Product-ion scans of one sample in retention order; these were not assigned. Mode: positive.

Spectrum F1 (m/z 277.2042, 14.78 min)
67.0531	16
69.0711	7
77.0371	16
79.0535	89
81.0696	22
91.0532	31
93.0699	100
94.0737	9
95.0852	20
105.0690	14
107.0841	42
109.1023	12
119.0863	12
121.1011	38
133.1025	9
135.1158	38
147.1192	7
149.1303	12

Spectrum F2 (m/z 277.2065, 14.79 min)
67.0543	25
69.0708	15
77.0379	18
79.0542	87
81.0694	29
83.0839	14
91.0545	22
93.0694	100
94.0736	11
95.0849	23
105.0702	12
107.0864	41
109.1001	11
119.0856	10
121.1006	30
133.0997	8
135.1161	28
149.1275	9

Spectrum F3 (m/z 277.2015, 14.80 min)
67.0542	13
69.0708	6
77.0364	12
79.0534	66
81.0691	28
91.0531	23
93.0695	100
94.0741	10
95.0846	14
105.0681	8
107.0854	50
109.0997	11
119.0856	15
121.1011	27
133.0981	7
135.1150	34
145.0992	5
149.1320	14

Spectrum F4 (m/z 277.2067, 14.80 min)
67.0543	20
69.0679	13
77.0378	8
79.0535	68
80.0573	5
81.0696	19
83.0858	7
91.0539	21
93.0698	100
94.0724	10
95.0835	17
105.0688	15
107.0854	63
109.1010	9
119.0828	8
121.1013	29
135.1145	22
147.1152	7

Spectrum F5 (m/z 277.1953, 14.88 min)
67.0522	24
69.0699	8
77.0448	8
79.0534	67
81.0680	30
91.0548	10
93.0691	100
94.0757	7
95.0861	13
105.0713	6
107.0846	42
107.1463	6
108.0852	8
121.1014	26
123.0805	10
133.1010	7
135.1155	15
149.1302	12

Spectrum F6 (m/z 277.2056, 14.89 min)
67.0570	16
69.0670	12
77.0384	14
79.0541	73
81.0694	34
83.0885	12
91.0550	19
93.0693	100
94.0719	8
95.0857	25
105.0656	14
107.0852	42
109.0977	14
119.0830	11
121.1010	34
133.0993	11
135.1166	19
149.1344	11

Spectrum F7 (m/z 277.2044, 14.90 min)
67.0541	20
69.0694	10
79.0540	100
81.0695	20
83.0844	8
91.0526	23
93.0693	98
94.0740	8
95.0861	26
105.0705	15
107.0850	30
109.1046	7
119.0858	9
121.1014	38
122.1031	8
133.1043	8
135.1160	27
149.1275	8

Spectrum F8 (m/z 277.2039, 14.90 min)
67.0542	13
69.0688	9
77.0388	10
79.0541	44
81.0687	18
83.0864	5
91.0540	19
93.0691	100
94.0742	7
95.0838	12
105.0676	11
107.0844	30
109.0994	9
119.0879	6
121.1001	24
133.1041	6
135.1167	21
149.1319	5

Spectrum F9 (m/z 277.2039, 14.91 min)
67.0539	19
69.0691	13
77.0386	9
79.0543	61
81.0690	18
91.0543	25
93.0702	100
95.0848	19
105.0435	5
105.0700	11
107.0842	40
109.1029	11
119.0859	11
121.1019	27
133.0980	5
135.1171	12
147.1142	6
149.1322	6

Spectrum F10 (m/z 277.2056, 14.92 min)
67.0532	20
69.0688	15
77.0376	18
79.0539	81
80.0564	10
81.0697	24
83.0846	8
91.0529	32
93.0698	100
95.0845	19
105.0689	10
107.0858	46
109.1002	8
121.0998	41
122.1048	7
133.1002	11
135.1195	28
147.1144	11

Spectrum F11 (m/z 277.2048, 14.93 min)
67.0550	18
69.0689	8
77.0392	14
79.0548	51
81.0684	20
91.0542	26
93.0696	100
94.0735	7
95.0838	19
105.0701	11
107.0853	35
108.0882	8
109.1036	9
119.0821	13
121.0998	35
133.1001	9
135.1161	29
149.1360	5

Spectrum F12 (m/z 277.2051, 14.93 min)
67.0542	16
69.0688	8
77.0371	12
79.0541	65
81.0710	26
91.0554	22
93.0695	100
94.0740	8
95.0851	21
105.0674	9
107.0862	31
108.0883	6
109.1038	6
119.0836	9
121.1016	19
133.1063	6
135.1173	23
149.1319	6

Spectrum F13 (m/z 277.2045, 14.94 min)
67.0543	16
69.0715	5
77.0381	11
79.0534	63
80.0554	8
81.0696	13
83.0843	8
91.0538	21
93.0694	100
94.0745	5
95.0861	21
105.0684	9
107.0857	44
108.0891	5
109.1057	5
121.0994	18
135.1170	23
149.1301	6

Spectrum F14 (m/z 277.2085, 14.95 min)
67.0547	25
69.0690	15
77.0384	20
79.0535	55
81.0684	29
91.0533	39
93.0697	100
94.0718	5
95.0855	21
105.0711	17
107.0860	43
108.0879	6
109.0981	7
119.0867	12
121.0993	30
133.0982	10
135.1173	33
149.1302	5

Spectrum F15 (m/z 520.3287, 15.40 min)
86.0950	6
104.1075	50
105.1132	5
184.0721	100
185.0748	10
502.3219	5
505.3367	5

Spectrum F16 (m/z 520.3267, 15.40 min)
86.0964	7
98.9990	5
104.1059	72
105.1075	6
184.0715	100
185.0742	8
258.1012	5
502.3053	5

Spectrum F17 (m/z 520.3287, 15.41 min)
86.0982	7
91.0353	4
104.1071	65
105.1083	6
184.0734	100
185.0844	10
258.0903	6
502.3661	5
503.3250	7
518.3301	5

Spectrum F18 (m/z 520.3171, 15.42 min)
86.0960	5
104.1077	50
105.1091	5
177.0610	5
184.0719	100
185.0797	7
502.3196	16

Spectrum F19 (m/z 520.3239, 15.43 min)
104.1055	84
184.0736	100
185.0766	8
186.0734	7
258.1027	7
483.4308	5

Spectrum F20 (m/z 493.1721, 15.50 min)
125.1396	5
151.0380	100
205.0902	7
219.1374	4
325.1129	8
325.1484	14
343.1452	11
344.1656	8

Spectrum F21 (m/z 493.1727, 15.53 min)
95.0849	5
151.0381	100
152.0414	11
325.1415	20
343.1656	18

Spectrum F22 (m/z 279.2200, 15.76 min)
67.0547	67
69.0695	7
79.0559	9
81.0694	100
82.0767	6
83.0508	6
85.0628	6
91.0525	4
93.0693	14
95.0859	72
107.0860	10
109.1009	24
121.1018	6
137.1329	8
163.1505	5
173.1266	7
174.1406	4
198.7799	4

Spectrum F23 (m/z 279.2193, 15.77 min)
67.0545	95
68.0609	5
69.0697	6
79.0551	12
81.0691	100
82.0735	13
83.0838	12
85.0614	6
93.0698	22
95.0851	75
96.0884	6
105.0698	4
109.1010	36
110.1058	5
121.1014	9
123.1138	6
149.1305	7
173.1379	5

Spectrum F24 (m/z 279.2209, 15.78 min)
67.0543	75
68.0558	5
69.0699	16
79.0532	11
81.0695	93
82.0738	5
83.0840	6
93.0705	10
95.0853	100
96.0877	7
105.0668	5
107.0855	9
109.1016	15
123.1162	12
133.1033	5
135.1191	9
137.1314	8
159.1176	7

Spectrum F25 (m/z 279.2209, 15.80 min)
65.0378	6
67.0540	79
69.0689	7
79.0537	10
81.0698	100
82.0717	8
83.0863	6
93.0717	9
95.0867	60
96.0856	9
105.0710	4
107.0837	13
109.1020	18
121.0993	6
123.0758	4
123.1179	10
131.0899	4
135.1148	8

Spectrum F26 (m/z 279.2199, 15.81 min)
65.0366	5
67.0545	88
69.0675	7
79.0546	12
81.0693	100
82.0724	7
83.0860	6
93.0738	10
95.0851	82
96.0888	8
107.0851	6
109.1005	22
117.0698	5
121.1000	5
123.1170	8
131.0815	7
135.1161	8
149.1320	10

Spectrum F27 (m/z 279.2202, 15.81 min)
65.0379	6
67.0537	100
68.0577	4
79.0556	5
81.0690	98
82.0730	7
83.0911	5
93.0706	14
95.0848	98
107.0840	6
109.1018	22
121.1025	10
123.1164	12
131.0845	5
137.1329	5
145.1001	5
149.1322	6
173.1304	5

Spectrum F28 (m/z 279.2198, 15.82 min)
65.0372	5
67.0542	100
68.0570	5
69.0694	5
79.0526	11
81.0687	98
82.0736	11
91.0520	4
93.0694	18
95.0855	78
105.0704	6
107.0878	8
109.1013	27
121.1027	5
123.1156	12
131.0845	6
135.0824	5
135.1169	6

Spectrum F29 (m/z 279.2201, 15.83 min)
67.0548	76
68.0555	6
69.0667	7
79.0542	14
81.0695	100
83.0830	6
91.0568	5
93.0713	7
95.0851	74
96.0862	6
107.0840	15
109.1003	25
121.1023	5
123.1177	9
135.1162	7
147.0832	5
149.1303	6
159.1126	5

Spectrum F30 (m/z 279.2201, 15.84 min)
65.0371	8
67.0536	100
68.0572	7
69.0697	9
79.0537	24
81.0694	96
82.0714	12
83.0837	9
91.0504	6
93.0702	7
95.0851	87
107.0862	12
109.1018	19
121.1002	7
123.1143	10
135.1181	10
145.0991	8
149.1287	6

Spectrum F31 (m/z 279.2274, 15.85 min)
65.0356	6
67.0543	79
68.0548	7
69.0733	9
79.0558	16
81.0696	100
82.0729	9
83.0862	6
91.0556	6
93.0718	14
95.0855	86
107.0871	12
107.1115	5
109.1017	12
121.0998	13
123.1169	8
135.1204	9
137.1242	9

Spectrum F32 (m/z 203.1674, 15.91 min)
67.0537	21
69.0717	14
79.0522	21
81.0685	32
91.0531	43
93.0673	15
95.0833	36
105.0697	100
106.0782	12
107.0881	23
109.0990	27
117.0682	12
119.0852	47
123.1140	12
133.1031	38
145.1028	13
147.1173	90
160.1252	13

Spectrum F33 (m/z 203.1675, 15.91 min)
67.0526	15
69.0681	11
79.0535	24
81.0701	23
91.0536	60
93.0699	26
95.0851	32
105.0690	100
106.0718	12
107.0842	34
109.1006	38
119.0850	67
121.0995	13
133.1028	36
145.1027	10
147.1173	76
160.1243	11
161.1326	19

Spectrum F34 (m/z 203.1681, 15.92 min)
67.0532	19
77.0384	9
79.0542	15
81.0697	27
91.0545	45
93.0704	20
95.0848	44
105.0691	100
107.0858	16
109.1037	16
119.0855	74
121.1011	13
131.0873	13
133.1009	39
145.1024	17
147.1165	68
148.1237	13
161.1317	23

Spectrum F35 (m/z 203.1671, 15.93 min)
67.0548	19
69.0690	14
79.0532	19
81.0707	23
91.0545	38
93.0690	22
95.0842	34
105.0699	100
106.0748	9
107.0844	11
109.1017	17
119.0855	49
121.1005	12
133.1010	36
145.1029	15
147.1172	48
148.1206	9
161.1324	15

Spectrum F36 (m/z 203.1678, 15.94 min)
67.0545	19
69.0704	13
79.0529	13
81.0690	27
91.0536	47
93.0691	23
95.0842	35
105.0701	100
106.0725	11
107.0861	14
109.1020	18
119.0853	56
121.1016	12
131.0837	11
133.0992	41
145.1020	14
147.1166	59
161.1312	15

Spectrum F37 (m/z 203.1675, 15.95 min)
67.0541	20
69.0691	11
79.0526	15
81.0698	32
91.0542	50
93.0691	16
95.0856	30
105.0696	100
106.0734	7
107.0860	18
109.1006	23
119.0858	47
121.0994	16
131.0854	11
133.1009	32
145.1004	12
147.1165	59
161.1316	17

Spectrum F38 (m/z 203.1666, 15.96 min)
67.0535	15
69.0712	9
79.0548	11
81.0693	24
91.0552	37
93.0693	17
95.0861	28
105.0701	100
106.0725	9
107.0861	11
109.1013	18
119.0850	51
121.1025	8
131.0854	9
133.1014	34
145.1025	10
147.1165	60
161.1344	16

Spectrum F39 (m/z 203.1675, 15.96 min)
67.0541	19
69.0694	10
79.0539	18
81.0691	22
91.0539	34
93.0697	21
95.0858	22
105.0694	100
107.0849	15
109.1018	17
117.0691	8
119.0846	46
121.0997	14
133.1011	42
145.1004	12
147.1163	61
161.1336	16
175.1499	7

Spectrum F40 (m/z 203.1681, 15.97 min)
67.0548	18
69.0692	10
79.0529	13
81.0690	31
91.0543	39
93.0697	21
95.0850	36
105.0696	100
107.0850	14
109.1005	16
119.0856	48
121.0990	12
131.0837	10
133.1001	36
145.1008	12
147.1161	54
148.1211	7
161.1339	13

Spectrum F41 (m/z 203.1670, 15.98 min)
67.0537	21
69.0701	9
79.0535	18
81.0698	31
91.0536	44
93.0693	23
95.0857	32
105.0690	100
106.0747	10
107.0865	17
109.1003	25
119.0845	46
121.0976	12
131.0841	9
133.1009	37
145.1026	13
147.1163	52
161.1312	16

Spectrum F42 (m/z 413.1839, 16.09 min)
95.0869	10
199.0732	5
213.0560	8
215.0722	12
223.0688	5
227.1087	6
241.0816	6
243.0642	7
251.1480	12
255.0649	5
279.1371	12
297.1476	33
298.1560	11
325.1429	100
326.1446	17
343.1507	46
344.1570	6
345.1487	6

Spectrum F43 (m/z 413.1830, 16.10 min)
95.0857	16
213.0530	7
215.0711	10
227.0645	7
227.1056	5
241.0823	7
241.1118	6
243.0651	13
251.1362	15
259.0530	5
279.1337	32
297.1489	27
298.1507	6
315.1792	5
325.1418	100
326.1489	25
343.1494	55
344.1829	17

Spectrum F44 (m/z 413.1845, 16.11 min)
187.0795	7
213.0948	5
215.0698	12
227.0650	10
227.0983	10
241.0877	7
243.0635	17
251.1379	12
252.1421	5
269.1508	6
279.1381	18
280.1417	8
297.1484	33
307.1226	8
325.1416	100
326.1474	24
343.1535	46
344.1483	10

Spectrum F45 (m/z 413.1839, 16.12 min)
83.0846	6
95.0850	12
213.0890	8
215.0688	9
227.0670	7
227.1039	6
241.0871	9
243.0676	11
251.1422	12
269.1471	6
279.1357	24
297.1480	39
298.1488	10
307.1315	10
325.1425	100
326.1464	17
343.1520	46
344.1609	13

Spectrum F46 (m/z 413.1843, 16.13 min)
95.0835	9
199.0760	7
213.0501	7
215.0715	9
227.1004	8
241.0823	6
243.0609	21
251.1417	18
265.1352	7
269.1458	9
279.1354	20
280.1410	7
297.1464	31
298.1529	10
325.1411	100
326.1415	23
343.1552	41
344.1503	22

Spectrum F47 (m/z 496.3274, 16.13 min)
86.0964	9
104.1063	77
104.1377	11
105.1101	10
109.0936	5
184.0719	100
185.0784	7

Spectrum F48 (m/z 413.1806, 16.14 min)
95.0839	15
213.0899	10
215.0698	17
227.0976	7
241.0899	9
243.0668	15
251.1446	15
269.1499	9
279.1359	25
280.1342	6
297.1509	43
298.1551	8
307.1425	7
315.1537	7
325.1417	100
326.1495	28
343.1501	55
344.1548	14

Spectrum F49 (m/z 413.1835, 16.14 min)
95.0828	10
213.0746	4
215.0695	18
227.0707	7
229.0775	5
237.1201	6
241.0781	6
243.0643	11
251.1436	13
252.1416	5
279.1370	16
297.1471	30
298.1504	8
307.1298	7
325.1404	100
326.1408	25
343.1572	36
344.1619	7

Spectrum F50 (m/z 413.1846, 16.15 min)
95.0832	14
215.0669	26
229.0897	8
241.0424	7
241.0812	7
241.1163	6
243.0711	18
251.1407	17
265.1514	7
279.1394	13
280.1351	10
297.1463	37
298.1482	11
325.1436	100
326.1419	29
327.1393	6
343.1527	60
344.1672	14

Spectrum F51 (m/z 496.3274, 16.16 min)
71.0764	5
104.1066	81
105.1150	6
184.0728	100
185.0749	6
260.1709	6
478.3255	12
496.3330	62

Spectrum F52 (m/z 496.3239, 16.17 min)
104.1068	80
105.1139	4
184.0734	100
186.0806	4
313.2759	5
478.3225	7
479.3167	5

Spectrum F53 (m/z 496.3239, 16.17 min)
86.0976	5
104.1056	87
125.0009	4
184.0723	100
185.0810	4
258.1056	4
478.3372	7
479.3234	4
479.4001	4

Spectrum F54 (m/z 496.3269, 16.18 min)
86.0955	10
104.1059	65
105.1123	5
184.0719	100
185.0746	10
258.1130	5
478.3200	9

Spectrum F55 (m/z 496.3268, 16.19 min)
86.1144	8
104.1080	85
105.1108	4
184.0728	100
185.0811	4
313.2696	4
478.3257	5
479.3524	4
480.3552	4

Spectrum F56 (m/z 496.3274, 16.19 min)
72.0815	4
86.0948	11
104.1064	80
162.0465	3
184.0742	100
185.0725	8
258.1079	5
313.3363	3
478.3110	7
478.4557	3

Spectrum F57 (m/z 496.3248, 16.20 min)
86.0973	10
104.1065	100
105.1097	4
124.9912	4
184.0723	100
185.0823	5
313.2693	7
478.3344	7
478.4278	3
479.3164	5
480.2664	3

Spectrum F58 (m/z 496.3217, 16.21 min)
104.1064	88
105.1105	5
184.0734	100
185.0808	5
258.1098	3
478.3403	7

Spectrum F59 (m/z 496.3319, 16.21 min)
86.0954	4
104.1072	64
105.1123	7
184.0742	100
185.0770	5
258.1054	5
313.2785	4
478.3156	4
478.3966	3
496.3352	44

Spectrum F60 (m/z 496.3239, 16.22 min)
86.0964	4
104.1074	63
105.1142	4
184.0725	100
185.0755	5
185.1113	3
313.3035	3
478.3452	4
479.3470	3

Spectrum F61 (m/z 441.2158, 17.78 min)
215.0696	13
225.1385	6
227.1023	6
229.0530	6
231.0600	5
243.0573	12
251.1427	14
252.1506	7
259.0583	6
267.1365	6
279.1415	17
280.1437	8
297.1447	25
315.1282	6
325.1399	100
326.1397	23
343.1510	77
344.1545	22

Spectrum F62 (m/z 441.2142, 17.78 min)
95.0841	10
173.0545	5
215.0620	7
227.0935	6
237.0900	6
240.1220	5
243.0625	11
251.1429	8
252.1482	6
269.1541	9
279.1357	16
280.1482	8
297.1462	23
307.1262	8
325.1400	100
326.1412	27
343.1565	57
344.1514	18

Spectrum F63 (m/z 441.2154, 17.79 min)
95.0829	7
213.0916	4
215.0666	9
227.1412	6
241.1295	5
243.0611	12
251.1312	7
279.1345	19
280.1326	7
283.1816	5
297.1466	41
307.1263	11
325.1413	100
326.1386	26
327.1481	6
343.1511	78
344.1568	17
345.1580	6

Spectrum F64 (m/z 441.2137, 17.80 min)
69.0698	5
95.0848	13
99.0810	6
213.0536	5
215.0713	10
227.0738	6
243.0632	8
251.1408	9
259.0625	6
265.1223	6
279.1356	23
297.1449	33
298.1501	8
325.1402	100
326.1418	25
327.1519	6
343.1513	70
344.1493	19

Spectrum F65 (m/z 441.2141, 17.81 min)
71.0851	7
95.0857	7
99.0787	9
213.0894	8
215.0676	11
223.0684	6
241.0832	6
243.0680	14
251.1427	17
252.1438	6
269.0868	10
279.1361	18
297.1523	21
307.1405	7
325.1428	100
326.1490	16
343.1537	72
344.1468	17

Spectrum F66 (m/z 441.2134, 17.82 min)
71.0860	7
95.0905	9
189.0536	6
190.0487	7
215.0664	16
227.1085	6
241.0666	7
243.0642	9
251.1427	8
259.0562	6
265.1126	7
279.1345	24
297.1472	36
307.1389	8
325.1416	100
326.1403	23
343.1537	85
344.1553	20

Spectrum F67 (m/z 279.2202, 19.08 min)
65.0377	5
67.0529	100
68.0562	7
69.0672	6
79.0566	11
81.0694	97
82.0714	9
93.0693	15
95.0849	88
96.0854	7
107.0832	8
109.1015	48
110.1033	7
121.1021	9
123.1147	18
124.1215	5
135.1132	8
137.1329	6

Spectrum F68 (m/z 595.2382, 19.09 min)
535.2256	100

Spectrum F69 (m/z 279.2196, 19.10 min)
65.0371	8
67.0529	82
69.0697	6
77.0350	5
79.0553	12
81.0702	83
83.0881	5
93.0710	6
95.0843	100
96.0875	5
105.0681	5
109.1006	49
110.1065	5
121.1021	7
123.1147	27
135.1199	5
137.1333	11
149.1481	5

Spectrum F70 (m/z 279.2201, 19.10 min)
67.0536	71
69.0698	6
79.0538	12
81.0697	100
82.0721	4
83.0517	5
91.0555	4
93.0698	14
95.0841	98
96.0902	6
107.0824	8
109.1010	43
119.0857	5
121.1069	4
123.1138	22
133.0999	5
137.1354	6
173.1334	4

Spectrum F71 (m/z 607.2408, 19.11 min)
579.2302	6
607.2446	100

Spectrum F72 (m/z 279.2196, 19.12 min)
67.0536	74
69.0722	7
79.0523	12
81.0690	100
82.0703	7
83.0851	5
93.0681	10
95.0848	73
96.0887	9
107.0883	6
109.1010	55
110.1024	4
121.0989	7
123.1148	20
135.1143	6
137.0912	4
137.1298	6
149.1297	5

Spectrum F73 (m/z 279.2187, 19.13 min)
65.0376	4
67.0536	62
68.0570	5
69.0691	11
79.0512	10
81.0689	100
82.0729	6
83.0847	4
95.0851	67
96.0880	4
107.0858	8
109.1001	41
110.1058	3
121.1036	5
123.1174	21
124.1322	3
135.1128	5
137.1320	6

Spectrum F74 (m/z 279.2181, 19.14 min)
67.0542	72
68.0560	7
69.0675	8
79.0537	10
81.0696	100
91.0568	7
93.0689	10
95.0847	76
96.0884	7
107.0846	11
109.1000	35
121.1014	6
123.1195	9
124.1119	5
131.0811	5
133.0969	4
135.1146	5
137.1312	9

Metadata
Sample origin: Eremophila macdonnellii
Acquired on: micrOTOF-Q II
Setting: eremean
Phylogenetic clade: h
Material: leaf extract
Title: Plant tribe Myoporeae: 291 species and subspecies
